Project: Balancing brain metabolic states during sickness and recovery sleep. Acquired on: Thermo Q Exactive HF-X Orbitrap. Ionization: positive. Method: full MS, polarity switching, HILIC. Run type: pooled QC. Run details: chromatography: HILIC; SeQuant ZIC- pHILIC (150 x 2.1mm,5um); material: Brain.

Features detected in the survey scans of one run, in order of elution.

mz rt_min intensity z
356.7774 16.22 5.0e5 -
398.7692 16.22 4.7e5 -
622.7258 16.22 4.7e5 -
260.8573 16.22 4.6e5 -
176.8939 16.22 4.5e5 -
438.7230 16.22 4.0e5 -
460.7695 16.22 3.9e5 -
422.8135 16.22 3.4e5 -
492.6914 16.22 3.3e5 -
406.7426 16.22 3.2e5 -
474.7768 16.22 3.1e5 -
522.7699 16.22 3.0e5 -
498.7253 16.22 2.9e5 -
536.6810 16.22 2.8e5 -
560.7258 16.22 2.6e5 -
176.8788 16.24 5.2e5 -
574.6372 16.24 3.6e5 -
660.6816 16.24 2.9e5 -
79.9896 16.26 5.3e6 -
414.7430 16.26 8.6e5 -
98.9257 16.26 3.4e5 -
232.8415 16.28 3.6e6 -
338.8314 16.28 3.0e6 1
276.8312 16.28 1.4e6 -
238.8754 16.28 1.3e6 -
180.8714 16.28 1.1e6 -
372.7514 16.28 1.0e6 -
234.8396 16.28 9.6e5 -
140.9174 16.28 9.1e5 -
278.8293 16.28 4.4e5 -
81.9877 16.28 4.3e5 -
592.6088 16.28 3.4e5 -
478.7413 16.28 3.3e5 -
540.7416 16.28 2.9e5 -
240.8735 16.28 2.8e5 -
351.0987 16.28 2.5e5 -
314.7869 16.30 6.0e6 1
370.7533 16.30 2.3e6 -
376.7872 16.30 1.6e6 -
438.7875 16.30 1.1e6 -
638.6998 16.30 9.2e5 -
476.7434 16.30 7.1e5 -
538.7437 16.30 5.7e5 -
576.6996 16.30 5.2e5 -
378.7853 16.30 5.2e5 -
514.6994 16.30 4.9e5 -
552.6551 16.30 4.7e5 -
676.6557 16.30 4.6e5 1
440.7856 16.30 4.0e5 -
510.6632 16.30 3.4e5 -
776.6115 16.30 2.8e5 -
452.6988 16.32 1.4e6 -
454.6968 16.32 6.6e5 -
508.6655 16.32 5.8e5 -
176.8710 16.32 5.1e5 -
590.6109 16.32 4.7e5 -
640.6979 16.32 4.7e5 -
422.7163 16.32 4.3e5 -
416.7411 16.32 3.3e5 -
738.6559 16.32 3.2e5 -
614.6553 16.32 2.8e5 -
318.7832 16.32 2.8e5 -
290.8384 16.34 4.4e6 -
243.9804 16.34 9.7e5 -
198.9227 16.34 4.8e5 -
232.0402 16.34 4.4e5 -
176.8716 16.34 3.0e5 -
428.7505 16.34 2.9e5 -
114.0662 16.35 3.9e6 -
254.8807 16.35 9.6e5 -
504.6620 16.35 4.0e5 -
628.6627 16.35 2.7e5 -
292.8365 16.37 9.2e5 -
590.7069 16.37 3.9e5 -
690.6628 16.37 3.8e5 -
366.7501 16.39 9.6e5 -
490.7507 16.39 7.8e5 -
566.6624 16.39 2.6e5 -
466.7063 16.41 2.6e5 -
328.7942 16.43 2.0e6 -
390.7945 16.43 8.5e5 -
368.7481 16.43 3.7e5 -
542.7140 16.45 7.8e5 -
330.7923 16.45 5.3e5 -
642.6702 16.45 3.4e5 -
544.7119 16.45 3.0e5 -
564.6959 16.45 2.7e5 -
504.7581 16.47 1.2e6 -
312.8203 16.47 9.4e5 -
506.7561 16.47 3.5e5 -
756.6338 16.47 2.6e5 -
466.8023 16.49 1.7e6 -
526.7400 16.49 5.3e5 -
680.7218 16.49 4.9e5 -
468.8002 16.49 3.9e5 -
718.6778 16.49 3.4e5 -
274.8645 16.51 1.6e6 -
488.7842 16.51 9.0e5 -
642.7658 16.51 8.9e5 -
702.7039 16.51 3.3e5 -
740.6597 16.51 2.8e5 -
428.8464 16.52 2.7e6 -
132.1018 16.52 2.4e6 -
450.8282 16.52 1.4e6 -
664.7480 16.52 4.2e5 -
430.8442 16.52 3.5e5 -
818.7297 16.52 2.9e5 -
296.8466 16.52 2.7e5 -
104.0705 16.54 3.7e6 -
604.8102 16.54 9.2e5 -
626.7921 16.54 7.6e5 -
472.8101 16.54 4.4e5 -
277.0945 16.54 4.1e5 -
144.9274 16.54 3.3e5 -
114.0662 16.56 4.7e6 -
236.9088 16.56 3.0e6 -
390.8905 16.56 2.5e6 -
258.8907 16.56 5.3e5 -
780.7736 16.56 3.5e5 -
802.7565 16.56 3.1e5 -
648.7743 16.56 2.5e5 -
412.8725 16.58 2.2e6 -
176.9662 16.58 5.2e5 -
212.0888 16.58 3.7e5 -
566.8543 16.60 1.2e6 -
212.0990 16.60 7.1e5 -
786.7826 16.60 2.6e5 -
588.8362 16.62 1.3e6 -
434.8546 16.62 5.7e5 -
764.8009 16.62 5.3e5 -
610.8182 16.62 4.3e5 -
234.0769 16.62 2.6e5 -
104.0705 16.64 4.6e6 -
132.1018 16.64 2.2e6 -
220.9349 16.66 9.6e5 -
171.1127 16.67 2.8e6 -
136.0617 16.67 2.2e6 -
122.0811 16.69 2.8e6 -
212.0893 16.69 3.4e5 -
147.0763 16.71 3.1e5 -
572.8622 16.73 9.7e5 -
176.9666 16.73 5.5e5 -
742.8180 16.75 6.9e5 -
212.0896 16.77 3.6e5 -
396.8985 16.79 1.0e6 -
748.8273 16.79 4.1e5 -
104.0705 16.82 6.1e6 -
308.0906 16.82 7.5e5 -
114.0662 16.84 4.9e6 -
122.0811 16.84 3.5e6 -
135.1014 16.84 3.3e6 -
86.0600 16.84 1.6e6 -
176.9668 16.84 6.2e5 -
111.0804 16.84 3.7e5 -
193.9930 16.84 2.7e5 -
124.0968 16.86 2.2e6 -
136.0617 16.86 2.1e6 -
374.9165 16.88 4.9e6 1
550.8804 16.88 2.6e6 -
158.9606 16.88 2.1e6 -
176.9770 16.88 3.2e5 -
199.1691 16.90 8.7e5 -
176.9749 16.90 5.0e5 -
574.8259 16.90 4.1e5 -
217.9976 16.96 4.4e6 -
194.0844 16.98 5.0e6 -
132.1018 16.98 2.7e6 -
212.0707 16.98 3.7e5 -
185.1535 17.01 3.2e5 -
194.0844 17.07 4.5e6 -
171.1127 17.07 3.0e6 -
104.0705 17.09 4.8e6 -
124.0869 17.09 1.0e6 -
98.9841 17.13 1.0e6 -
176.9899 17.14 5.7e5 -
212.0892 17.14 4.2e5 -
352.9246 17.14 2.9e5 -
212.0894 17.16 4.5e5 -
193.9936 17.18 2.7e5 -
132.1018 17.20 2.2e6 -
176.9515 17.20 5.0e5 -
176.9667 17.22 6.3e5 -
104.0705 17.24 4.5e6 -
196.0019 17.24 4.4e5 -
132.1018 17.26 2.4e6 -
176.9666 17.26 6.7e5 -
176.9747 17.26 6.2e5 1
194.0844 17.28 4.4e6 -
98.9841 17.29 9.8e5 -
902.8093 17.29 3.4e5 -
212.0690 17.29 3.1e5 -
130.0498 17.31 2.4e6 -
726.8456 17.31 9.1e5 -
213.0946 17.31 3.7e5 -
114.0661 17.33 4.1e6 -
212.1022 17.33 3.9e5 -
212.1192 17.33 3.6e5 -
98.9841 17.39 1.1e6 -
171.1126 17.43 2.8e6 -
114.0661 17.44 3.7e6 -
